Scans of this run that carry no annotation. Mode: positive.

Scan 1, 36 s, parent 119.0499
90.952 = 34, 91.045 = 30, 102.093 = 49
119.050 = 100

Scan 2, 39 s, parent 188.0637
97.968 = 36, 100.994 = 32, 107.046 = 32
118.940 = 33, 129.974 = 35, 141.003 = 35
141.958 = 50, 143.109 = 38, 181.951 = 86
188.061 = 100

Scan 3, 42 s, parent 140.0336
125.974 = 8, 140.034 = 100

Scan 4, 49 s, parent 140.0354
94.963 = 4, 96.066 = 4, 97.969 = 3
108.947 = 3, 121.996 = 4, 122.057 = 4
123.023 = 4, 129.977 = 4, 140.035 = 100

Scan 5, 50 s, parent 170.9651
84.959 = 100, 104.030 = 53, 124.044 = 67
129.953 = 40, 130.951 = 34, 143.997 = 28
145.016 = 36, 153.011 = 36, 155.972 = 55

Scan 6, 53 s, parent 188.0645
84.941 = 49, 97.971 = 100, 100.991 = 22
114.965 = 23, 123.079 = 27, 123.947 = 22
146.963 = 27, 153.955 = 23, 170.080 = 24
171.064 = 31

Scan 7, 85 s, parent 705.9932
84.961 = 9, 225.928 = 7, 407.451 = 7
517.870 = 7, 534.201 = 9, 602.013 = 25
622.039 = 12, 643.956 = 12, 644.009 = 100
645.017 = 11

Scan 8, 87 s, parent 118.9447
96.993 = 100

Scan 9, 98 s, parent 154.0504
97.008 = 9, 106.991 = 9, 126.060 = 6
134.940 = 8, 136.037 = 8, 139.027 = 7
154.052 = 100

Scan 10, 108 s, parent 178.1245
84.961 = 6, 95.084 = 7, 119.048 = 33
125.019 = 9, 128.063 = 9, 130.999 = 6
132.959 = 7, 158.969 = 10, 168.021 = 5
178.123 = 100

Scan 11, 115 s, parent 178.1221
119.049 = 30, 124.964 = 6, 140.994 = 5
143.976 = 6, 149.015 = 14, 150.011 = 7
152.956 = 6, 169.943 = 6, 175.952 = 7
178.121 = 100

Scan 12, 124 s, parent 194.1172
107.047 = 4, 113.938 = 4, 135.043 = 16
136.925 = 4, 153.057 = 5, 168.026 = 6
170.906 = 4, 170.980 = 6, 177.110 = 4
194.115 = 100

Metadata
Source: Homo sapiens
Mass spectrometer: maXis
Study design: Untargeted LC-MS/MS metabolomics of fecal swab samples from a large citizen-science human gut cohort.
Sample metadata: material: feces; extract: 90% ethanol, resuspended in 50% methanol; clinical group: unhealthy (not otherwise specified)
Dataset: AmericanGut3K dataset
